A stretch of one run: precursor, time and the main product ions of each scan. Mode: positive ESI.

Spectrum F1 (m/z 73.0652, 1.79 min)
55.0549 42
56.0500 17
56.0551 7
73.0652 100

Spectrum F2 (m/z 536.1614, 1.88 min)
73.0472 9
148.8119 8
149.0450 32
167.0546 15
239.0945 7
281.0498 30
299.0607 100
338.1629 8
344.9737 9
516.4780 8

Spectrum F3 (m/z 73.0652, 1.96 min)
55.0548 24
56.0500 17
61.3297 10
73.0653 100

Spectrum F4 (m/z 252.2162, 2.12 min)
59.0497 40
98.9845 12
101.0596 19
120.0571 18
140.0486 7
149.0230 100
150.0266 31
172.9522 8
224.9265 8

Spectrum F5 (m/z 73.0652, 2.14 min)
55.0548 53
56.0500 8
56.9651 8
57.8833 9
58.8948 8
60.2277 8
63.9787 8
66.3031 8
69.9254 8
73.0652 100

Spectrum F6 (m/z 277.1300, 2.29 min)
105.0184 5
114.0909 6
115.0388 17
129.0180 17
133.0491 11
157.0490 100
158.0524 5

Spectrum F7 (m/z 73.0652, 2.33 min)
51.8233 8
55.0548 63
59.4314 8
61.3781 8
65.5714 8
68.1279 9
73.0653 100

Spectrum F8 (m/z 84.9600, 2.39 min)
56.9653 100
67.0171 9
67.0546 16
79.0914 8
84.9598 41

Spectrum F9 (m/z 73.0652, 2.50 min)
55.0548 20
56.9653 14
59.9712 10
73.0652 100

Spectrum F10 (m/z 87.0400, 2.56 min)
56.9655 100
59.0498 13
70.0657 43
79.0183 7

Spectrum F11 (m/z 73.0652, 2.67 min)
53.4163 11
54.0265 8
55.0548 55
56.0500 11
56.8260 8
60.4924 9
73.0652 100

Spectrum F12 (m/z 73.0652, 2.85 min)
51.5008 5
52.0436 5
52.1749 5
55.0550 47
56.0501 13
56.9655 12
57.3035 6
73.0652 100

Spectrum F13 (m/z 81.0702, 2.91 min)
66.0757 4
72.9181 6
79.0545 73
81.0702 100

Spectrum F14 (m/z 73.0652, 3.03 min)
51.7871 7
54.1999 9
55.0548 46
66.2974 9
66.7400 9
73.0651 100

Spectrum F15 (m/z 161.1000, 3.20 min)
84.9600 100
87.0442 5
101.0599 8
101.9500 17
113.9637 14
114.9669 15
117.9796 9
119.9604 8
125.9861 13
133.0644 31

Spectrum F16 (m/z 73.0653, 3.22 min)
55.0549 58
56.0499 7
56.9653 10
63.3598 6
63.9459 6
71.4826 7
73.0653 100

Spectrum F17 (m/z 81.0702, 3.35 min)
56.9654 4
79.0545 67
81.0702 100

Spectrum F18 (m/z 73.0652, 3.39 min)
51.6664 6
55.0549 67
56.0501 11
56.7895 6
62.6899 8
65.7201 7
66.6966 8
73.0651 100

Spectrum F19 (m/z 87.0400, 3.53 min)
56.9654 100
59.0499 6
70.0656 37
79.0182 9

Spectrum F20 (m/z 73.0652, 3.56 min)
50.1937 7
55.0548 40
56.0502 14
57.0238 8
58.9245 10
73.0653 100

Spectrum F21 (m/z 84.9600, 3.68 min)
56.9654 100
67.0171 15
67.0546 16
84.9600 20

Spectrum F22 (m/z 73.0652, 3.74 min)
55.0548 30
56.0500 16
63.9718 11
73.0652 100

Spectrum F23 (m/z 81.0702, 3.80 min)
56.9654 8
69.0235 5
79.0546 63
81.0703 100

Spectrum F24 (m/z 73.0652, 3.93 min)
55.0551 52
56.0501 13
56.9654 12
73.0653 100

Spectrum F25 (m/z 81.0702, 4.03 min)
72.0556 5
79.0547 76
81.0702 100

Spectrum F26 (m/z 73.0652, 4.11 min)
52.8025 6
53.6367 6
55.0549 54
56.0501 6
56.9654 8
60.0157 6
63.0258 7
73.0654 100

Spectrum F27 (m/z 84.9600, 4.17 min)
55.9289 6
56.9654 100
67.0172 10
67.0547 9
84.9599 18

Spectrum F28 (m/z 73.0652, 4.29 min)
55.0548 49
56.0500 14
56.9654 7
63.3312 6
73.0653 100

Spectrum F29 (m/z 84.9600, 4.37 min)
56.9654 100
67.0171 10
67.0547 10
84.9600 32

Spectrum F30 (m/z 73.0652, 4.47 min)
55.0548 50
56.9653 7
57.4833 7
62.1452 8
73.0652 100

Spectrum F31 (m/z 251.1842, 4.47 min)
59.0497 20
98.9843 6
101.0601 4
120.0570 22
149.0229 100
177.0541 10
186.9224 5
214.9167 7
232.9274 13

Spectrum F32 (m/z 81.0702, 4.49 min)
53.0030 5
68.9703 5
79.0546 57
81.0703 100

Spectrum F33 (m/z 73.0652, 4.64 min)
55.0186 7
55.0549 40
56.0503 8
56.9654 9
65.0253 7
67.0597 7
73.0652 100

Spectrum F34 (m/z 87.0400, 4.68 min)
56.9654 100
59.0496 14
70.0657 71

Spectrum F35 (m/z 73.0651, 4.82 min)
55.0549 65
56.1479 7
56.9655 16
62.6893 8
73.0653 100

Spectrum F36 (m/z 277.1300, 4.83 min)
105.0183 5
111.0075 4
114.0910 6
115.0389 18
129.0178 15
133.0490 12
157.0490 100
158.0527 5

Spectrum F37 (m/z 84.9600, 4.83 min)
56.9654 100
67.0170 10
67.0546 10
84.9599 37

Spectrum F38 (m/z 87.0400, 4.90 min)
56.9655 100
59.0496 13
63.0187 6
70.0656 51

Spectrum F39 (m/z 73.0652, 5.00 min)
50.6378 8
55.0549 62
56.9654 9
60.2510 8
60.3278 7
65.5687 6
70.3447 6
71.0434 7
73.0652 100

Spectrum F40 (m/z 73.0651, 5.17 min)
54.3741 4
55.0550 48
56.0502 11
56.9654 9
73.0653 100

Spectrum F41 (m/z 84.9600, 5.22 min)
56.9654 100
66.9981 4
67.0171 10
67.0547 10
84.9600 27

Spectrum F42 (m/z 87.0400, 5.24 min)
56.9654 100
59.0497 13
70.0656 49
79.0181 10

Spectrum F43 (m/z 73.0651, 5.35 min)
50.6203 6
55.0548 46
56.0501 14
56.9655 9
73.0653 100

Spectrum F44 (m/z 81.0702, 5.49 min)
53.0544 4
79.0546 54
81.0702 100

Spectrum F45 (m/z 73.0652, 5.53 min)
50.9852 11
53.9267 10
55.0548 26
56.9654 12
62.0149 12
73.0651 100

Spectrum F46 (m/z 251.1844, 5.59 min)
59.0498 25
98.9843 11
120.0568 18
149.0229 100
214.9179 14
232.9271 14

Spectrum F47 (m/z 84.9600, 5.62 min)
56.9654 100
57.0707 5
67.0170 15
67.0548 14
84.9601 26

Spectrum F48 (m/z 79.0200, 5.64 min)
52.8479 5
56.9654 50
60.6656 6
61.0112 17
63.9983 65
74.4932 7
79.0217 100

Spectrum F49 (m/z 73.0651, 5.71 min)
55.0549 41
56.0501 11
56.9654 11
63.9259 5
73.0652 100

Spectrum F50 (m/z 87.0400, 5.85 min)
56.9655 100
59.0496 8
70.0657 54
79.0184 9

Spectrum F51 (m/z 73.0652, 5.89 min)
55.0547 40
56.0499 12
56.9653 8
63.7041 7
63.8907 8
73.0652 100

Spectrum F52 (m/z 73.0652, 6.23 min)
55.0550 52
56.0501 8
56.9655 8
57.0340 7
59.3415 6
73.0653 100

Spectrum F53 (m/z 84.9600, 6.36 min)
52.9044 6
56.9655 100
67.0170 11
67.0547 12
84.9599 43

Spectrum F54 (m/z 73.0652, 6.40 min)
55.0549 31
56.0502 12
60.0913 12
60.3709 11
63.9465 11
67.5250 10
73.0653 100

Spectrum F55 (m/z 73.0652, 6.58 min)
53.3499 7
54.5876 7
55.0549 54
56.0502 7
56.9654 8
57.1725 7
67.7974 6
68.8450 7
73.0653 100

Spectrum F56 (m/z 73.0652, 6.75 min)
52.0542 6
52.5967 6
55.0549 39
73.0654 100

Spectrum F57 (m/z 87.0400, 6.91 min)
56.9654 100
59.0496 39
70.0654 62

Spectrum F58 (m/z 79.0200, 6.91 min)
56.9653 52
61.0111 17
61.1084 6
63.9984 74
66.0695 7
66.2382 7
67.0753 6
67.5101 9
79.0216 100

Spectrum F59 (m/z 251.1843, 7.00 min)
59.0498 32
98.9841 9
101.0596 4
120.0565 18
149.0229 100
162.0998 4
214.9172 5
232.9283 4

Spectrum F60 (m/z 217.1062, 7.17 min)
69.0704 94
83.0494 18
89.0600 16
101.0599 13
111.0441 51
111.1166 54
155.0698 100
173.0803 91
199.0953 9
217.1050 90

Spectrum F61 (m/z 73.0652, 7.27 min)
55.0547 16
66.2940 10
73.0652 100

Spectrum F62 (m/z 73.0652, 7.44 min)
53.6200 9
55.0549 14
56.0500 11
73.0652 100

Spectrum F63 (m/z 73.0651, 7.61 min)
55.0547 17
69.8327 9
73.0654 100

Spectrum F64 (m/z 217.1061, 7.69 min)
55.0547 10
69.0703 74
83.0493 13
89.0599 14
101.0596 9
111.0440 50
111.1167 44
155.0697 100
173.0802 81
217.1047 91

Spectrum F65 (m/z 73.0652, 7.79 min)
55.0550 22
56.0499 18
66.0992 13
73.0653 100

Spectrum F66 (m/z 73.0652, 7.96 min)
53.3444 11
54.1511 11
73.0653 100

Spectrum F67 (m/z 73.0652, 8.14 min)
55.0547 9
57.3226 7
58.0846 8
73.0653 100

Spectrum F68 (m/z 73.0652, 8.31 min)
56.0501 18
73.0652 100

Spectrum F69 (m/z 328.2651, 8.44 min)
75.0265 100
93.0369 34
98.9843 90
117.0729 17
251.0677 4
283.0952 5
286.2192 13
304.2301 13
311.0912 4

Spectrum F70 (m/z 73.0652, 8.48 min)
51.0991 10
55.0550 15
56.0501 17
63.9198 11
69.7470 11
70.0134 12
73.0653 100

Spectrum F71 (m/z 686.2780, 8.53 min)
151.0756 9
167.0701 8
181.0493 18
191.0698 100
209.0805 6
219.9354 5
221.0820 7
235.0605 26
321.1100 6
411.1438 6

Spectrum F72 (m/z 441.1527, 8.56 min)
151.0749 30
291.1003 13
303.1006 20
319.0951 24
321.1117 25
322.1164 38
334.1188 20
337.1063 14
352.1288 100
353.1339 18

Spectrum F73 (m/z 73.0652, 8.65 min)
63.9752 17
73.0652 100

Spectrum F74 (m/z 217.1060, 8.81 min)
69.0704 61
83.0494 19
89.0601 7
101.0600 8
111.0440 60
111.1169 32
131.0015 7
155.0697 98
173.0802 98
217.1048 100

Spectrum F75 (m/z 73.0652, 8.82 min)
56.0501 10
61.6715 5
73.0653 100

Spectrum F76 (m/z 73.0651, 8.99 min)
58.5278 9
62.6919 10
63.9674 11
66.2841 9
73.0654 100

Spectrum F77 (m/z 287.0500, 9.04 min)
69.0703 43
106.0861 10
111.1168 47
119.0849 32
135.0437 10
153.0180 61
161.0591 48
201.0538 100
202.0578 12
245.0791 13

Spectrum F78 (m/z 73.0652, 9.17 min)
60.3118 15
67.4824 12
73.0651 100

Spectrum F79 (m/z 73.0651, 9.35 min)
51.6626 10
52.6560 10
56.0501 15
73.0652 100

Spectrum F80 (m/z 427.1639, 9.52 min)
247.0743 35
290.0798 100
291.0829 16

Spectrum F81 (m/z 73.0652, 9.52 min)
52.8501 14
54.9912 13
59.8725 16
73.0653 100

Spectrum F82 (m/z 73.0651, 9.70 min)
53.4160 16
55.0550 14
56.9175 14
60.2655 14
62.6564 12
62.6891 15
71.0006 14
73.0652 100

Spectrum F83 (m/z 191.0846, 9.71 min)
57.0705 1
59.0498 9
119.0489 3
145.1010 1
149.0229 15
150.0262 17
191.0849 100

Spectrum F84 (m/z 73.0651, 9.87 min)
56.0499 18
59.2610 11
73.0651 100

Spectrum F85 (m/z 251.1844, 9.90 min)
59.0497 42
79.9181 4
98.9843 11
101.0596 8
120.0570 7
146.8862 4
149.0230 100
151.1712 5
177.0556 6

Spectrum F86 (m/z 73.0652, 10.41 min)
51.2481 11
55.0550 15
73.0653 100

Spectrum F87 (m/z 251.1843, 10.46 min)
59.0496 39
101.0601 11
149.0229 100
233.0791 7

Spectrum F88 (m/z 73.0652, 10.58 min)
50.1023 22
51.5052 25
73.0651 100

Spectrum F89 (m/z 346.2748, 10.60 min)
75.0265 100
93.0368 24
117.0729 20
242.2291 4
286.2186 46
287.2211 6
304.2290 50
305.2316 7
328.2649 8
346.2755 9

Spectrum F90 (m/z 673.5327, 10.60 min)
75.0265 100
93.0369 33
117.0728 39
286.2181 12
304.2291 24
328.2652 7

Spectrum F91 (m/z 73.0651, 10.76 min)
62.1575 21
73.0650 100

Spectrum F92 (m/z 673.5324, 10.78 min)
75.0265 100
93.0368 29
117.0729 41
286.2179 12
304.2291 25
328.2648 10
360.2371 5

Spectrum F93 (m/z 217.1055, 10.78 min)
69.0702 20
83.0492 5
111.0440 24
111.1169 9
155.0700 44
156.0746 4
173.0805 47
199.0941 4
217.1047 100

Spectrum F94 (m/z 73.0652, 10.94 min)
54.5456 14
60.4013 18
63.9470 17
73.0651 100

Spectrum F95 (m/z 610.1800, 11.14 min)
73.0473 100
91.0576 45
149.0444 39
221.0835 49
239.0942 51
268.9773 46
281.0507 22
285.0085 86
299.0609 50
355.0676 97

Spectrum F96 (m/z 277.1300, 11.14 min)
115.0389 20
129.0178 20
133.0494 11
139.0021 7
157.0490 100

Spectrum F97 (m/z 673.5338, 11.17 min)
75.0265 100
93.0368 26
117.0729 42
286.2183 20
304.2294 23
328.2649 7
360.2393 5

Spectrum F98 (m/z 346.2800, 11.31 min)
75.0265 100
93.0368 30
117.0729 32
230.2107 6
286.2185 55
287.2210 9
304.2291 81
305.2314 13

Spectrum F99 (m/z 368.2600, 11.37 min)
64.3817 5
67.4917 6
71.5690 6
79.8369 6
94.2440 5
125.1747 6
136.1704 6
185.7093 7
221.6757 6
368.2573 100

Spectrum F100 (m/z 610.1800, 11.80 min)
73.0473 78
91.0576 31
149.0443 33
167.0548 19
221.0834 44
239.0942 50
268.9773 39
285.0085 78
299.0604 53
355.0678 100

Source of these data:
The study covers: Bacteria, Fungi
MS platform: Q Exactive Plus
Run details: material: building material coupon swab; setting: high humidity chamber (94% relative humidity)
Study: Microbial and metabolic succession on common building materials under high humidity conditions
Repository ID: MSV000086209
